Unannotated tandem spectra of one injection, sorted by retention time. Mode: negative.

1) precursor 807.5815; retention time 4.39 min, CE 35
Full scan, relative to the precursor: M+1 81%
x=112.985 relInt=14
x=130.087 relInt=10
x=179.974 relInt=10
x=279.222 relInt=9
x=330.411 relInt=10
x=393.427 relInt=10
x=403.779 relInt=10
x=460.389 relInt=25
x=478.401 relInt=31
x=593.321 relInt=10
x=621.275 relInt=10
x=717.551 relInt=100
x=761.425 relInt=15
x=761.618 relInt=13

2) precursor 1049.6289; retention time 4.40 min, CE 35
x=166.068 relInt=12
x=200.867 relInt=14
x=218.246 relInt=14
x=226.213 relInt=15
x=316.795 relInt=16
x=375.096 relInt=17
x=1003.624 relInt=100
x=1029.798 relInt=16

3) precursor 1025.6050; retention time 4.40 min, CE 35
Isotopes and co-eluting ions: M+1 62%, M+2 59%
x=180.182 relInt=11
x=217.218 relInt=9
x=307.936 relInt=10
x=341.746 relInt=9
x=355.090 relInt=11
x=414.310 relInt=12
x=521.993 relInt=10
x=536.248 relInt=17
x=536.912 relInt=9
x=610.275 relInt=10
x=649.294 relInt=19
x=945.604 relInt=45
x=989.628 relInt=100
x=1025.611 relInt=16

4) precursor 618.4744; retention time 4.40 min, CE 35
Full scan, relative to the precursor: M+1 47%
x=134.159 relInt=4
x=141.835 relInt=4
x=149.837 relInt=3
x=268.227 relInt=4
x=283.297 relInt=4
x=328.217 relInt=4
x=379.313 relInt=4
x=482.294 relInt=4
x=504.864 relInt=4
x=572.344 relInt=8
x=618.474 relInt=100

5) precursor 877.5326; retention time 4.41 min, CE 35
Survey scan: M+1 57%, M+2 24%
x=99.925 relInt=3
x=100.933 relInt=68
x=109.874 relInt=1
x=114.048 relInt=1
x=115.920 relInt=50
x=116.928 relInt=2
x=158.975 relInt=100
x=175.821 relInt=2
x=213.200 relInt=2
x=332.152 relInt=2
x=349.881 relInt=2
x=407.045 relInt=2
x=430.124 relInt=2
x=461.301 relInt=2

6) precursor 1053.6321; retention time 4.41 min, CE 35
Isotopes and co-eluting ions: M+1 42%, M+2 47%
x=247.284 relInt=11
x=405.267 relInt=11
x=439.939 relInt=11
x=494.593 relInt=12
x=504.685 relInt=13
x=615.218 relInt=11
x=660.478 relInt=11
x=691.343 relInt=16
x=735.375 relInt=13
x=849.590 relInt=12
x=965.583 relInt=11
x=973.631 relInt=34
x=1015.646 relInt=13
x=1017.657 relInt=100

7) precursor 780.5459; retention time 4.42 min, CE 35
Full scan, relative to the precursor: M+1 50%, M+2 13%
x=107.990 relInt=17
x=133.010 relInt=16
x=164.107 relInt=17
x=179.794 relInt=16
x=196.074 relInt=22
x=202.788 relInt=22
x=203.185 relInt=23
x=212.948 relInt=20
x=246.891 relInt=21
x=262.934 relInt=21
x=478.397 relInt=23
x=717.548 relInt=78
x=720.534 relInt=29
x=780.544 relInt=100

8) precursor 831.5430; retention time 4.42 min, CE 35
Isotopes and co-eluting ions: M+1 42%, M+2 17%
x=103.900 relInt=5
x=109.080 relInt=5
x=109.958 relInt=5
x=112.985 relInt=100
x=181.969 relInt=8
x=226.912 relInt=9
x=343.317 relInt=10
x=415.883 relInt=9
x=419.011 relInt=8
x=717.552 relInt=13

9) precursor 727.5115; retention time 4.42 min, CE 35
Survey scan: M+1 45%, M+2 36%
x=89.911 relInt=4
x=112.985 relInt=8
x=118.865 relInt=4
x=130.087 relInt=12
x=168.115 relInt=12
x=186.125 relInt=7
x=425.275 relInt=8
x=434.376 relInt=41
x=452.387 relInt=42
x=466.403 relInt=4
x=482.397 relInt=13
x=508.962 relInt=4
x=691.541 relInt=100
x=727.518 relInt=60

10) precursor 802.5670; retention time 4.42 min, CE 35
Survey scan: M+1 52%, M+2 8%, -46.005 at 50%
x=104.135 relInt=4
x=124.041 relInt=4
x=130.087 relInt=5
x=199.180 relInt=8
x=228.161 relInt=5
x=247.159 relInt=5
x=377.315 relInt=8
x=460.389 relInt=34
x=475.282 relInt=6
x=478.398 relInt=19
x=508.409 relInt=12
x=537.766 relInt=6
x=545.279 relInt=6
x=717.551 relInt=100

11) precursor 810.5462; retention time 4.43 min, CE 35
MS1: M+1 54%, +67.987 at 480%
x=96.969 relInt=5
x=104.134 relInt=3
x=106.980 relInt=4
x=121.878 relInt=4
x=244.152 relInt=5
x=508.234 relInt=7
x=540.745 relInt=6
x=614.674 relInt=7
x=648.494 relInt=29
x=810.547 relInt=100

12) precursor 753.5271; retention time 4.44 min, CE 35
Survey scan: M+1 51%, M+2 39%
x=130.086 relInt=11
x=168.113 relInt=8
x=186.123 relInt=6
x=199.180 relInt=4
x=243.170 relInt=3
x=308.293 relInt=3
x=377.315 relInt=4
x=425.274 relInt=7
x=460.388 relInt=42
x=478.399 relInt=45
x=508.409 relInt=16
x=717.550 relInt=100
x=717.623 relInt=4
x=753.526 relInt=63

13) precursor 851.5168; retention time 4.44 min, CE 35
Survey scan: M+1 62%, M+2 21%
x=94.012 relInt=7
x=100.933 relInt=61
x=112.037 relInt=7
x=113.056 relInt=9
x=113.082 relInt=9
x=115.920 relInt=26
x=131.025 relInt=8
x=158.974 relInt=100
x=318.171 relInt=12
x=458.000 relInt=12
x=458.506 relInt=12
x=470.071 relInt=15
x=555.111 relInt=14
x=823.270 relInt=13

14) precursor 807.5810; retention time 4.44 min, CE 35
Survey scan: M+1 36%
x=93.899 relInt=14
x=97.063 relInt=17
x=105.928 relInt=18
x=128.098 relInt=22
x=140.896 relInt=24
x=194.203 relInt=27
x=379.090 relInt=36
x=385.154 relInt=33
x=478.400 relInt=40
x=628.513 relInt=28
x=629.520 relInt=74
x=717.551 relInt=100
x=761.422 relInt=37
x=792.480 relInt=31

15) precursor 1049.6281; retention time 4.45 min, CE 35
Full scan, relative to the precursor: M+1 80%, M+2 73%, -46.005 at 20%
x=134.002 relInt=5
x=162.055 relInt=5
x=203.836 relInt=5
x=273.849 relInt=5
x=288.874 relInt=6
x=291.932 relInt=6
x=317.117 relInt=6
x=364.386 relInt=6
x=413.733 relInt=7
x=456.318 relInt=9
x=554.238 relInt=8
x=669.388 relInt=6
x=728.526 relInt=7
x=1003.623 relInt=100

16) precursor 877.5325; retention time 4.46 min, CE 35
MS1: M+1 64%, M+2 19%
x=100.933 relInt=64
x=115.920 relInt=49
x=140.029 relInt=4
x=158.974 relInt=100
x=284.818 relInt=4
x=831.650 relInt=5

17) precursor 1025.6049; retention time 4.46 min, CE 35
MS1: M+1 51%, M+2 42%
x=100.978 relInt=7
x=115.920 relInt=9
x=121.878 relInt=10
x=249.294 relInt=15
x=281.268 relInt=15
x=320.688 relInt=17
x=390.176 relInt=18
x=398.015 relInt=15
x=594.765 relInt=19
x=606.410 relInt=21
x=738.776 relInt=16
x=945.608 relInt=22
x=989.628 relInt=100

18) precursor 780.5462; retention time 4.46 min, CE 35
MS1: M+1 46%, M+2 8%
x=87.028 relInt=38
x=281.251 relInt=75
x=324.118 relInt=76
x=522.264 relInt=81
x=534.412 relInt=82
x=744.570 relInt=100

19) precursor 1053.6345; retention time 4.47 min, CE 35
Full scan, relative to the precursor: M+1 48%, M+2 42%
x=142.011 relInt=12
x=145.110 relInt=12
x=171.167 relInt=15
x=614.078 relInt=18
x=918.269 relInt=21
x=973.645 relInt=29
x=1012.627 relInt=19
x=1017.659 relInt=100

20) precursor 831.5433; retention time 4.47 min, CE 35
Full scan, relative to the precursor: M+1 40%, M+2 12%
x=99.889 relInt=12
x=110.876 relInt=10
x=112.985 relInt=100
x=116.111 relInt=11
x=135.831 relInt=13
x=145.071 relInt=14
x=192.881 relInt=16
x=264.769 relInt=18
x=314.367 relInt=18
x=470.785 relInt=21
x=642.176 relInt=19
x=749.994 relInt=21
x=764.193 relInt=21

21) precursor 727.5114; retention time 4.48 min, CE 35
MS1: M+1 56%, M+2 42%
x=112.986 relInt=36
x=113.010 relInt=18
x=184.156 relInt=15
x=233.849 relInt=15
x=239.944 relInt=16
x=402.732 relInt=19
x=434.374 relInt=35
x=452.387 relInt=50
x=621.217 relInt=17
x=686.097 relInt=15
x=691.540 relInt=100
x=727.517 relInt=66

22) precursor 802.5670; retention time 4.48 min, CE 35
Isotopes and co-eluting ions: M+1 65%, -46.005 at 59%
x=98.094 relInt=11
x=110.974 relInt=14
x=116.986 relInt=11
x=139.125 relInt=15
x=151.050 relInt=13
x=158.975 relInt=16
x=256.087 relInt=20
x=331.064 relInt=16
x=454.386 relInt=19
x=460.389 relInt=45
x=478.400 relInt=42
x=508.409 relInt=25
x=612.602 relInt=19
x=717.551 relInt=100

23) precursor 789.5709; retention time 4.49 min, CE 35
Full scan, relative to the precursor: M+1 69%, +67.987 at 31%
x=94.042 relInt=4
x=115.936 relInt=6
x=124.007 relInt=11
x=130.087 relInt=8
x=147.094 relInt=6
x=224.136 relInt=9
x=486.405 relInt=31
x=504.414 relInt=43
x=531.319 relInt=19
x=534.425 relInt=26
x=649.809 relInt=9
x=743.565 relInt=100

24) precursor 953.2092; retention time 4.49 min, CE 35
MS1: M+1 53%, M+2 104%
x=121.941 relInt=37
x=123.083 relInt=37
x=129.004 relInt=35
x=146.874 relInt=39
x=170.971 relInt=42
x=212.931 relInt=46
x=223.027 relInt=100
x=286.273 relInt=50
x=297.315 relInt=47
x=394.896 relInt=49
x=407.048 relInt=56
x=689.425 relInt=65
x=736.600 relInt=58

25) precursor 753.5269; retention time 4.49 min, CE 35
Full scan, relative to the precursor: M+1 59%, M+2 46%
x=130.087 relInt=7
x=168.113 relInt=6
x=231.789 relInt=3
x=308.294 relInt=5
x=377.315 relInt=6
x=391.966 relInt=4
x=425.274 relInt=6
x=460.389 relInt=37
x=478.399 relInt=42
x=490.399 relInt=3
x=508.409 relInt=14
x=616.209 relInt=3
x=717.550 relInt=100
x=753.526 relInt=73

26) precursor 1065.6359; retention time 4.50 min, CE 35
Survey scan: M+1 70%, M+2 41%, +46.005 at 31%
x=158.828 relInt=8
x=161.949 relInt=9
x=188.799 relInt=9
x=256.262 relInt=8
x=412.479 relInt=10
x=558.985 relInt=10
x=721.350 relInt=14
x=766.564 relInt=9
x=830.398 relInt=15
x=969.942 relInt=10
x=985.636 relInt=27
x=1019.658 relInt=13
x=1029.658 relInt=100
x=1062.348 relInt=10

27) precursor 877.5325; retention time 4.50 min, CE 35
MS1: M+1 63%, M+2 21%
x=100.933 relInt=62
x=115.136 relInt=6
x=115.920 relInt=46
x=119.015 relInt=6
x=148.109 relInt=6
x=158.974 relInt=100
x=224.272 relInt=9
x=258.188 relInt=8
x=339.766 relInt=11
x=453.263 relInt=9
x=465.031 relInt=10
x=603.094 relInt=9

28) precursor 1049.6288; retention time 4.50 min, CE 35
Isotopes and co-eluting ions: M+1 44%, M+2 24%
x=172.216 relInt=5
x=188.096 relInt=5
x=189.088 relInt=5
x=202.120 relInt=5
x=285.301 relInt=5
x=346.030 relInt=5
x=377.695 relInt=6
x=381.770 relInt=6
x=417.210 relInt=5
x=429.176 relInt=5
x=438.788 relInt=6
x=554.236 relInt=8
x=632.219 relInt=6
x=1003.625 relInt=100

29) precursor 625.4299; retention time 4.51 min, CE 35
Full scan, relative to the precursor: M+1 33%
x=100.933 relInt=23
x=107.077 relInt=19
x=109.856 relInt=16
x=158.975 relInt=25
x=213.207 relInt=19
x=214.227 relInt=18
x=236.104 relInt=21
x=267.214 relInt=90
x=279.232 relInt=28
x=293.698 relInt=21
x=311.204 relInt=100
x=313.219 relInt=95
x=315.061 relInt=40
x=625.430 relInt=69

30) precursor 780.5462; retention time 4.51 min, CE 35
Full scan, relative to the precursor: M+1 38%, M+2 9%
x=267.262 relInt=36
x=291.796 relInt=40
x=580.244 relInt=44
x=589.143 relInt=43
x=593.160 relInt=42
x=627.207 relInt=49
x=744.567 relInt=100

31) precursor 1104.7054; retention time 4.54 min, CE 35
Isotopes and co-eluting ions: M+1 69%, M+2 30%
x=120.044 relInt=6
x=141.904 relInt=6
x=143.122 relInt=6
x=192.960 relInt=7
x=201.964 relInt=8
x=220.062 relInt=8
x=221.112 relInt=7
x=305.889 relInt=8
x=1024.702 relInt=100
x=1068.729 relInt=27

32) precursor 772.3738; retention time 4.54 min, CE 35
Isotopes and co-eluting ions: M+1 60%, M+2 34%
x=100.933 relInt=100
x=115.920 relInt=48
x=142.084 relInt=27
x=158.974 relInt=84
x=248.930 relInt=29
x=342.747 relInt=30
x=370.849 relInt=27
x=399.213 relInt=27
x=458.666 relInt=29
x=462.285 relInt=41
x=584.453 relInt=30
x=594.381 relInt=93
x=692.168 relInt=31
x=726.477 relInt=53

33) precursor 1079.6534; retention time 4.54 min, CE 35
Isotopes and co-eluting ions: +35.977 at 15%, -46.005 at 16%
x=184.166 relInt=22
x=220.278 relInt=23
x=226.871 relInt=23
x=341.902 relInt=30
x=443.478 relInt=29
x=521.851 relInt=28
x=550.069 relInt=28
x=716.500 relInt=31
x=841.537 relInt=29
x=860.617 relInt=29
x=963.432 relInt=32
x=999.650 relInt=47
x=1033.660 relInt=62
x=1043.677 relInt=100

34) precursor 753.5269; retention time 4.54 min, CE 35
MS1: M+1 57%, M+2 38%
x=130.086 relInt=9
x=131.998 relInt=5
x=144.818 relInt=7
x=168.113 relInt=9
x=186.124 relInt=12
x=199.180 relInt=7
x=231.056 relInt=8
x=425.277 relInt=12
x=460.389 relInt=29
x=478.399 relInt=37
x=492.413 relInt=10
x=711.542 relInt=8
x=717.551 relInt=100
x=753.527 relInt=54

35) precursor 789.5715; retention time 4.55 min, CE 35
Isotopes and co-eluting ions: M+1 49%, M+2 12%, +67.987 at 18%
x=93.120 relInt=4
x=139.927 relInt=7
x=142.992 relInt=7
x=202.897 relInt=7
x=214.188 relInt=10
x=264.053 relInt=10
x=358.290 relInt=10
x=386.716 relInt=9
x=486.405 relInt=34
x=504.414 relInt=40
x=534.423 relInt=16
x=743.566 relInt=100

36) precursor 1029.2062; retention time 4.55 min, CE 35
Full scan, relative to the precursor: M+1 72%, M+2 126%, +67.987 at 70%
x=126.088 relInt=63
x=126.898 relInt=57
x=159.993 relInt=78
x=161.868 relInt=66
x=251.832 relInt=76
x=393.084 relInt=100
x=604.296 relInt=83

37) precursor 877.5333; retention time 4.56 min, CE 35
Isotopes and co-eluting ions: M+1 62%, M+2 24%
x=100.933 relInt=86
x=109.985 relInt=14
x=115.920 relInt=47
x=124.898 relInt=16
x=152.014 relInt=16
x=158.974 relInt=100
x=209.775 relInt=19
x=225.246 relInt=21
x=329.697 relInt=23
x=345.871 relInt=22
x=404.898 relInt=23
x=429.735 relInt=23
x=508.322 relInt=24
x=699.561 relInt=24

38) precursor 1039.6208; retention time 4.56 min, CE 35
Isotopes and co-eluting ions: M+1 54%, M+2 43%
x=224.060 relInt=13
x=302.892 relInt=13
x=304.695 relInt=10
x=368.780 relInt=12
x=412.050 relInt=10
x=430.002 relInt=11
x=521.374 relInt=12
x=959.616 relInt=32
x=1003.641 relInt=100

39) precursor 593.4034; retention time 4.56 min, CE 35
x=78.028 relInt=90
x=127.982 relInt=83
x=142.171 relInt=84
x=178.989 relInt=100
x=519.175 relInt=96

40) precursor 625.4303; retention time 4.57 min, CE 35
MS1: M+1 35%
x=100.933 relInt=27
x=267.214 relInt=59
x=277.215 relInt=15
x=279.232 relInt=15
x=284.931 relInt=15
x=294.368 relInt=14
x=311.204 relInt=57
x=313.219 relInt=100
x=325.925 relInt=13
x=345.191 relInt=14
x=447.159 relInt=21
x=502.390 relInt=17
x=579.251 relInt=15
x=625.431 relInt=36

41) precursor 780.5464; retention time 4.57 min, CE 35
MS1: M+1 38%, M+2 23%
x=157.022 relInt=30
x=161.994 relInt=31
x=178.077 relInt=31
x=434.935 relInt=38
x=474.006 relInt=39
x=593.640 relInt=35
x=605.567 relInt=42
x=620.419 relInt=35
x=739.460 relInt=40
x=744.567 relInt=100
x=780.539 relInt=68

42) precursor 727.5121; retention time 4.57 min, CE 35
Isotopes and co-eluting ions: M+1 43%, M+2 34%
x=93.864 relInt=15
x=112.985 relInt=16
x=117.007 relInt=13
x=168.114 relInt=15
x=168.975 relInt=15
x=316.215 relInt=14
x=448.391 relInt=34
x=466.401 relInt=32
x=634.884 relInt=15
x=648.484 relInt=13
x=691.540 relInt=100
x=727.518 relInt=62

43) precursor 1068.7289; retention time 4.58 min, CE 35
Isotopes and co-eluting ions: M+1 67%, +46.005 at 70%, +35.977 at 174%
x=189.052 relInt=13
x=194.786 relInt=13
x=297.716 relInt=13
x=433.074 relInt=14
x=483.814 relInt=19
x=584.762 relInt=17
x=769.721 relInt=15
x=794.282 relInt=16
x=804.290 relInt=16
x=905.381 relInt=17
x=962.652 relInt=15
x=1024.701 relInt=100
x=1030.661 relInt=39
x=1068.725 relInt=25

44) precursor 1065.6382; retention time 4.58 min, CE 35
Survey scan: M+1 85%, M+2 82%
x=138.952 relInt=10
x=140.116 relInt=10
x=289.958 relInt=12
x=369.866 relInt=12
x=383.120 relInt=12
x=580.768 relInt=13
x=985.637 relInt=31
x=1029.657 relInt=100

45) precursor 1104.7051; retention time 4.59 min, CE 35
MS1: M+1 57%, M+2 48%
x=129.921 relInt=5
x=205.243 relInt=7
x=293.155 relInt=8
x=324.290 relInt=7
x=482.917 relInt=8
x=497.308 relInt=13
x=601.332 relInt=10
x=619.316 relInt=8
x=690.364 relInt=8
x=1024.702 relInt=100
x=1068.727 relInt=31

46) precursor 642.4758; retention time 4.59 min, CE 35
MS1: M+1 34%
x=79.957 relInt=5
x=115.993 relInt=5
x=130.958 relInt=5
x=170.825 relInt=4
x=217.201 relInt=5
x=362.801 relInt=6
x=393.318 relInt=5
x=506.320 relInt=7
x=597.919 relInt=6
x=642.475 relInt=100

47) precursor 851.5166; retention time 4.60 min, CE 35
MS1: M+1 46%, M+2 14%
x=91.008 relInt=12
x=99.084 relInt=15
x=100.933 relInt=47
x=115.920 relInt=43
x=135.833 relInt=20
x=152.180 relInt=20
x=158.975 relInt=100
x=198.157 relInt=23
x=241.060 relInt=27
x=257.297 relInt=27
x=324.016 relInt=28
x=430.291 relInt=29
x=732.679 relInt=29

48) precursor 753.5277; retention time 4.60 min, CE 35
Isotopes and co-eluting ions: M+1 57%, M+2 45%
x=107.911 relInt=6
x=139.837 relInt=7
x=144.964 relInt=7
x=212.921 relInt=8
x=229.908 relInt=8
x=266.307 relInt=9
x=335.159 relInt=9
x=474.406 relInt=23
x=492.415 relInt=26
x=522.423 relInt=12
x=542.360 relInt=11
x=568.304 relInt=10
x=717.551 relInt=100
x=753.526 relInt=69

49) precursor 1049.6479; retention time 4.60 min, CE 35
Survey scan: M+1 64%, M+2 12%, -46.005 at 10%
x=116.128 relInt=6
x=164.070 relInt=9
x=200.965 relInt=9
x=240.055 relInt=8
x=244.264 relInt=9
x=247.235 relInt=8
x=293.168 relInt=10
x=321.971 relInt=9
x=390.176 relInt=12
x=391.011 relInt=9
x=494.542 relInt=9
x=597.073 relInt=10
x=959.619 relInt=20
x=1003.642 relInt=100

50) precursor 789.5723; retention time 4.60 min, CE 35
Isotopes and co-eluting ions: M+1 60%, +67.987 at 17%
x=138.064 relInt=7
x=159.180 relInt=9
x=260.133 relInt=9
x=486.405 relInt=36
x=504.417 relInt=31
x=534.425 relInt=13
x=743.566 relInt=100

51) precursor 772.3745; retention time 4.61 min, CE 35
x=100.933 relInt=79
x=115.920 relInt=75
x=158.974 relInt=100
x=199.075 relInt=37
x=249.794 relInt=36
x=249.811 relInt=37
x=298.100 relInt=37
x=306.369 relInt=49
x=409.977 relInt=37
x=462.284 relInt=65
x=486.902 relInt=37
x=517.318 relInt=37
x=594.382 relInt=95
x=725.746 relInt=36

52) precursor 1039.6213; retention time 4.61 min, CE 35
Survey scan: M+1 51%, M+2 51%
x=118.874 relInt=6
x=159.034 relInt=5
x=166.065 relInt=5
x=268.962 relInt=5
x=403.681 relInt=7
x=464.994 relInt=6
x=506.016 relInt=5
x=550.264 relInt=6
x=635.646 relInt=5
x=638.329 relInt=6
x=663.313 relInt=10
x=917.258 relInt=6
x=959.616 relInt=20
x=1003.644 relInt=100

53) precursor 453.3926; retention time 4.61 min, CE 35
x=112.985 relInt=100
x=145.073 relInt=10
x=147.029 relInt=9
x=149.063 relInt=9
x=174.016 relInt=9
x=180.912 relInt=12
x=180.972 relInt=14
x=227.201 relInt=25
x=248.899 relInt=32
x=248.959 relInt=25
x=316.887 relInt=17
x=343.255 relInt=9

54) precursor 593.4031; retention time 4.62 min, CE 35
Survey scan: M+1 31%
x=75.936 relInt=79
x=247.083 relInt=82
x=260.871 relInt=100
x=291.260 relInt=78
x=313.219 relInt=95
x=389.963 relInt=97
x=515.083 relInt=79
x=530.407 relInt=91

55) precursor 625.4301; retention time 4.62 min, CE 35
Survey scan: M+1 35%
x=100.120 relInt=16
x=100.933 relInt=23
x=158.975 relInt=29
x=174.063 relInt=15
x=198.936 relInt=16
x=267.214 relInt=68
x=311.203 relInt=100
x=313.220 relInt=50
x=345.191 relInt=23
x=450.420 relInt=19
x=579.248 relInt=20
x=597.945 relInt=18
x=625.429 relInt=46

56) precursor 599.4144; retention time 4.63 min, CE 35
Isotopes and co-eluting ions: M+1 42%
x=241.198 relInt=93
x=267.214 relInt=77
x=313.218 relInt=62
x=352.784 relInt=50
x=362.416 relInt=52
x=418.410 relInt=53
x=463.272 relInt=100
x=596.879 relInt=52
x=599.411 relInt=74

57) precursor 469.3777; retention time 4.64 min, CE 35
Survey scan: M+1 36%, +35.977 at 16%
x=112.985 relInt=5
x=163.156 relInt=3
x=186.079 relInt=5
x=201.103 relInt=5
x=333.071 relInt=7
x=423.122 relInt=10
x=469.378 relInt=100

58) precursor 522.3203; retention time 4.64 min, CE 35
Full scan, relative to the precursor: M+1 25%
x=115.000 relInt=85
x=124.118 relInt=78
x=306.134 relInt=77
x=423.236 relInt=100
x=512.657 relInt=76

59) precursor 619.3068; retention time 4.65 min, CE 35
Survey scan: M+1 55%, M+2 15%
x=93.902 relInt=10
x=100.933 relInt=100
x=115.920 relInt=32
x=158.975 relInt=89
x=184.178 relInt=9
x=222.166 relInt=10
x=230.113 relInt=10
x=246.985 relInt=11
x=256.711 relInt=10
x=359.126 relInt=9
x=392.744 relInt=10
x=567.193 relInt=10
x=599.920 relInt=11

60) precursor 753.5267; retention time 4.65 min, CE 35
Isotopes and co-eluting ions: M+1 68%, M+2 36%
x=148.091 relInt=7
x=168.113 relInt=9
x=170.016 relInt=8
x=376.185 relInt=10
x=414.689 relInt=11
x=418.201 relInt=10
x=456.986 relInt=10
x=474.404 relInt=29
x=492.415 relInt=26
x=717.551 relInt=100
x=753.527 relInt=70

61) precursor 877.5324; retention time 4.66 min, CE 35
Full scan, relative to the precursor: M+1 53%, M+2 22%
x=94.894 relInt=11
x=100.933 relInt=67
x=104.946 relInt=13
x=115.920 relInt=34
x=150.065 relInt=18
x=158.974 relInt=100
x=176.109 relInt=19
x=185.975 relInt=19
x=212.022 relInt=18
x=300.820 relInt=27
x=342.186 relInt=26
x=365.174 relInt=21
x=549.110 relInt=24
x=842.082 relInt=23

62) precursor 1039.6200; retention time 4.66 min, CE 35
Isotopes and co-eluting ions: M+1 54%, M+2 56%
x=149.918 relInt=5
x=255.961 relInt=5
x=287.931 relInt=6
x=381.336 relInt=7
x=390.174 relInt=9
x=486.936 relInt=6
x=506.821 relInt=9
x=588.701 relInt=7
x=959.618 relInt=35
x=1003.644 relInt=100

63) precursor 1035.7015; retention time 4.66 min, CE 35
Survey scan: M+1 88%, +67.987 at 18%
x=121.968 relInt=9
x=138.981 relInt=10
x=154.949 relInt=10
x=155.062 relInt=11
x=173.022 relInt=10
x=185.781 relInt=14
x=495.243 relInt=32
x=496.251 relInt=15
x=641.186 relInt=15
x=883.638 relInt=17
x=901.645 relInt=72
x=945.671 relInt=100
x=946.124 relInt=15
x=989.699 relInt=48

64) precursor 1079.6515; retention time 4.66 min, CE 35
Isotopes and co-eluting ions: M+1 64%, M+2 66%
x=122.080 relInt=6
x=196.177 relInt=7
x=204.961 relInt=7
x=219.172 relInt=9
x=233.164 relInt=8
x=247.842 relInt=9
x=331.220 relInt=8
x=403.766 relInt=11
x=418.208 relInt=21
x=590.124 relInt=9
x=886.250 relInt=9
x=939.540 relInt=9
x=999.648 relInt=35
x=1043.675 relInt=100

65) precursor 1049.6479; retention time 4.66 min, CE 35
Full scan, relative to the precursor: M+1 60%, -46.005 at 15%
x=184.790 relInt=8
x=263.819 relInt=9
x=390.177 relInt=10
x=549.393 relInt=10
x=567.802 relInt=9
x=602.896 relInt=8
x=959.616 relInt=12
x=1003.642 relInt=100

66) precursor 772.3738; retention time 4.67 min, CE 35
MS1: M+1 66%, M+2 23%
x=100.933 relInt=100
x=115.920 relInt=39
x=117.955 relInt=18
x=126.865 relInt=20
x=158.974 relInt=87
x=168.969 relInt=22
x=190.072 relInt=29
x=234.818 relInt=24
x=332.675 relInt=31
x=462.284 relInt=50
x=482.680 relInt=32
x=594.383 relInt=60
x=656.008 relInt=31
x=713.055 relInt=28

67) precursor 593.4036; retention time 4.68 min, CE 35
x=137.007 relInt=100
x=408.807 relInt=92
x=573.766 relInt=91

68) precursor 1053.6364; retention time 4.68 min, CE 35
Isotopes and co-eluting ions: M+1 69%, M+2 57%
x=113.058 relInt=4
x=131.062 relInt=3
x=172.108 relInt=4
x=214.118 relInt=5
x=215.081 relInt=4
x=238.945 relInt=4
x=418.208 relInt=8
x=536.249 relInt=8
x=677.327 relInt=11
x=718.409 relInt=5
x=955.623 relInt=7
x=973.633 relInt=42
x=1017.659 relInt=100
x=1053.633 relInt=5

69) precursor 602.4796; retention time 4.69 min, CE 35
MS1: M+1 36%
x=82.015 relInt=2
x=101.862 relInt=2
x=140.015 relInt=2
x=194.886 relInt=2
x=258.749 relInt=2
x=333.208 relInt=4
x=600.610 relInt=2
x=602.480 relInt=100

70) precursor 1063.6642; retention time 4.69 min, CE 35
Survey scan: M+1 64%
x=115.907 relInt=4
x=136.999 relInt=4
x=172.108 relInt=5
x=181.808 relInt=4
x=214.118 relInt=6
x=273.145 relInt=5
x=361.227 relInt=5
x=418.207 relInt=12
x=536.249 relInt=16
x=677.327 relInt=14
x=937.866 relInt=5
x=955.626 relInt=9
x=973.634 relInt=34
x=1017.658 relInt=100

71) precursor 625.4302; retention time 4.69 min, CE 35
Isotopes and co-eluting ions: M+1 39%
x=100.933 relInt=16
x=113.125 relInt=14
x=158.975 relInt=24
x=267.214 relInt=75
x=279.231 relInt=15
x=311.203 relInt=100
x=313.219 relInt=71
x=315.061 relInt=22
x=336.786 relInt=15
x=345.193 relInt=16
x=444.837 relInt=14
x=447.155 relInt=19
x=484.936 relInt=17
x=625.431 relInt=56

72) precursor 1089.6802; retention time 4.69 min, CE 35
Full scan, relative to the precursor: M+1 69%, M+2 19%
x=104.987 relInt=4
x=122.004 relInt=5
x=132.058 relInt=5
x=136.009 relInt=5
x=166.835 relInt=6
x=369.221 relInt=7
x=536.250 relInt=12
x=574.479 relInt=7
x=933.306 relInt=7
x=999.651 relInt=28
x=1043.674 relInt=100
x=1081.982 relInt=6

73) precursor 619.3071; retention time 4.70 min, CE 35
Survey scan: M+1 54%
x=92.986 relInt=31
x=100.933 relInt=83
x=158.975 relInt=100
x=169.900 relInt=34
x=170.157 relInt=33
x=231.978 relInt=34
x=275.792 relInt=34
x=301.030 relInt=42
x=479.799 relInt=35
x=580.745 relInt=35

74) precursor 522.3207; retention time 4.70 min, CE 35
x=84.887 relInt=94
x=112.985 relInt=97
x=150.089 relInt=90
x=150.127 relInt=91
x=188.202 relInt=95
x=262.320 relInt=100
x=271.848 relInt=92
x=274.950 relInt=86

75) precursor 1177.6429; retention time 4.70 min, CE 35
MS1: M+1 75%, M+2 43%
x=115.920 relInt=48
x=158.974 relInt=100
x=205.200 relInt=21
x=208.032 relInt=19
x=298.071 relInt=24
x=381.747 relInt=23
x=478.126 relInt=24
x=714.651 relInt=24
x=967.173 relInt=24
x=1052.009 relInt=25
x=1085.912 relInt=24
x=1130.015 relInt=28

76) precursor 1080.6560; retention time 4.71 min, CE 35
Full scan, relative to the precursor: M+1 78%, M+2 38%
x=154.900 relInt=9
x=159.131 relInt=12
x=269.327 relInt=10
x=418.210 relInt=14
x=480.458 relInt=13
x=510.422 relInt=14
x=649.337 relInt=12
x=675.054 relInt=12
x=1000.651 relInt=43
x=1002.656 relInt=19
x=1019.667 relInt=32
x=1038.717 relInt=22
x=1044.679 relInt=100
x=1046.682 relInt=32

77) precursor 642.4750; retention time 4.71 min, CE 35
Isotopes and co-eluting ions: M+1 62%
x=79.957 relInt=4
x=151.187 relInt=4
x=303.706 relInt=3
x=376.251 relInt=6
x=442.926 relInt=4
x=464.275 relInt=8
x=484.393 relInt=4
x=506.322 relInt=7
x=572.209 relInt=4
x=642.476 relInt=100

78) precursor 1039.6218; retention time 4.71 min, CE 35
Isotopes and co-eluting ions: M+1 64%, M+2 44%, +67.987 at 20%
x=151.897 relInt=15
x=172.015 relInt=14
x=385.971 relInt=20
x=614.431 relInt=23
x=729.798 relInt=26
x=828.303 relInt=19
x=999.406 relInt=22
x=1003.641 relInt=100

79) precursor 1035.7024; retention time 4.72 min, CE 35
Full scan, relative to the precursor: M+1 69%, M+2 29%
x=157.053 relInt=12
x=161.919 relInt=13
x=196.027 relInt=15
x=272.696 relInt=16
x=275.922 relInt=15
x=495.243 relInt=31
x=496.257 relInt=20
x=559.594 relInt=18
x=597.629 relInt=18
x=901.645 relInt=70
x=945.670 relInt=100
x=964.143 relInt=23
x=989.699 relInt=35

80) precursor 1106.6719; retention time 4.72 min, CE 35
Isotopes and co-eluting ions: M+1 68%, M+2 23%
x=158.106 relInt=8
x=233.108 relInt=10
x=241.277 relInt=9
x=273.859 relInt=9
x=354.784 relInt=10
x=390.720 relInt=9
x=398.026 relInt=10
x=398.330 relInt=12
x=422.113 relInt=11
x=514.425 relInt=10
x=529.808 relInt=10
x=610.903 relInt=12
x=999.646 relInt=26
x=1043.674 relInt=100

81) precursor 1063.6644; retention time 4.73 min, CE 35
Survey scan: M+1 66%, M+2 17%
x=111.115 relInt=6
x=116.909 relInt=5
x=134.920 relInt=6
x=156.945 relInt=7
x=225.992 relInt=10
x=342.956 relInt=10
x=471.355 relInt=10
x=615.290 relInt=10
x=847.406 relInt=11
x=975.639 relInt=36
x=980.010 relInt=9
x=1019.665 relInt=100
x=1029.660 relInt=32

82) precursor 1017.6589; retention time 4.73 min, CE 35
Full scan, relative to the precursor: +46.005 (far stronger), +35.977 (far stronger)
x=108.022 relInt=29
x=144.884 relInt=44
x=167.159 relInt=42
x=205.247 relInt=51
x=264.313 relInt=50
x=266.152 relInt=50
x=319.035 relInt=53
x=322.344 relInt=52
x=406.706 relInt=56
x=616.530 relInt=51
x=1017.666 relInt=100

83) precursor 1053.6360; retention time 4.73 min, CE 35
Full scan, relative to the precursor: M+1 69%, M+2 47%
x=113.077 relInt=2
x=164.070 relInt=3
x=172.108 relInt=4
x=214.118 relInt=4
x=418.207 relInt=9
x=467.227 relInt=2
x=536.249 relInt=10
x=677.327 relInt=8
x=721.354 relInt=5
x=955.623 relInt=6
x=973.634 relInt=39
x=999.650 relInt=2
x=1017.659 relInt=100
x=1053.636 relInt=7

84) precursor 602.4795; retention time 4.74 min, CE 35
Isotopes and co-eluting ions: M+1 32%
x=116.958 relInt=2
x=287.066 relInt=2
x=309.946 relInt=2
x=327.791 relInt=2
x=350.327 relInt=2
x=414.971 relInt=2
x=474.205 relInt=2
x=602.480 relInt=100

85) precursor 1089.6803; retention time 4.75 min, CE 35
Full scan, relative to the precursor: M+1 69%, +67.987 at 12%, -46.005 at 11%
x=172.108 relInt=4
x=177.788 relInt=3
x=214.118 relInt=4
x=332.233 relInt=4
x=367.172 relInt=4
x=418.208 relInt=8
x=436.536 relInt=3
x=536.250 relInt=6
x=677.328 relInt=5
x=721.353 relInt=5
x=727.112 relInt=5
x=981.638 relInt=5
x=999.649 relInt=37
x=1043.674 relInt=100

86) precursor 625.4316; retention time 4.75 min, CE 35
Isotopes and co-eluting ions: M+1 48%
x=76.062 relInt=10
x=99.061 relInt=10
x=158.975 relInt=16
x=258.169 relInt=12
x=267.214 relInt=100
x=279.231 relInt=17
x=311.204 relInt=85
x=313.219 relInt=59
x=345.190 relInt=13
x=370.053 relInt=11
x=447.157 relInt=16
x=557.774 relInt=11
x=579.256 relInt=12
x=625.433 relInt=26

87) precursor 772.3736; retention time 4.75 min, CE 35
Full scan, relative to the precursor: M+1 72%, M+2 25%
x=100.933 relInt=100
x=150.860 relInt=26
x=158.974 relInt=64
x=292.297 relInt=44
x=319.345 relInt=34
x=409.256 relInt=32
x=448.139 relInt=33
x=462.284 relInt=46
x=594.379 relInt=76
x=645.620 relInt=35
x=726.477 relInt=75

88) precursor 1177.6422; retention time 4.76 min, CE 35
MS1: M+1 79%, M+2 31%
x=115.920 relInt=48
x=115.993 relInt=13
x=152.100 relInt=12
x=158.910 relInt=15
x=158.974 relInt=100
x=492.740 relInt=17
x=618.690 relInt=21
x=973.639 relInt=24
x=1017.657 relInt=21

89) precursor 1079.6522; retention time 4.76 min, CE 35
x=115.967 relInt=3
x=164.071 relInt=4
x=172.108 relInt=3
x=215.082 relInt=4
x=418.207 relInt=9
x=536.249 relInt=7
x=677.327 relInt=8
x=721.353 relInt=3
x=959.308 relInt=3
x=981.641 relInt=5
x=999.649 relInt=40
x=1043.546 relInt=4
x=1043.674 relInt=100
x=1079.652 relInt=7

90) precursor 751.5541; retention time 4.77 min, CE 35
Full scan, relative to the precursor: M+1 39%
x=113.920 relInt=8
x=127.035 relInt=8
x=144.117 relInt=10
x=184.822 relInt=10
x=193.041 relInt=11
x=217.864 relInt=12
x=265.991 relInt=11
x=266.202 relInt=12
x=448.386 relInt=16
x=452.044 relInt=12
x=466.399 relInt=24
x=485.861 relInt=13
x=615.430 relInt=13
x=705.550 relInt=100

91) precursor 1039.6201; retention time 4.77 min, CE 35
x=120.895 relInt=31
x=131.858 relInt=37
x=152.179 relInt=36
x=173.803 relInt=45
x=376.884 relInt=49
x=483.759 relInt=55
x=514.091 relInt=50
x=841.318 relInt=59
x=1003.643 relInt=100

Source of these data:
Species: Homo sapiens
MS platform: Obitrap ID-X Tribrid
Study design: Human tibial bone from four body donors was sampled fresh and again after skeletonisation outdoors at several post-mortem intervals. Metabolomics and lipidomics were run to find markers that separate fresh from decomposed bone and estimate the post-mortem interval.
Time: 219 days post-mortem
Decomposition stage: Skeletonised
Method: HILIC, negative ESI, metabolomics
Material: tibial bone
Clinical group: deceased body donor
Title: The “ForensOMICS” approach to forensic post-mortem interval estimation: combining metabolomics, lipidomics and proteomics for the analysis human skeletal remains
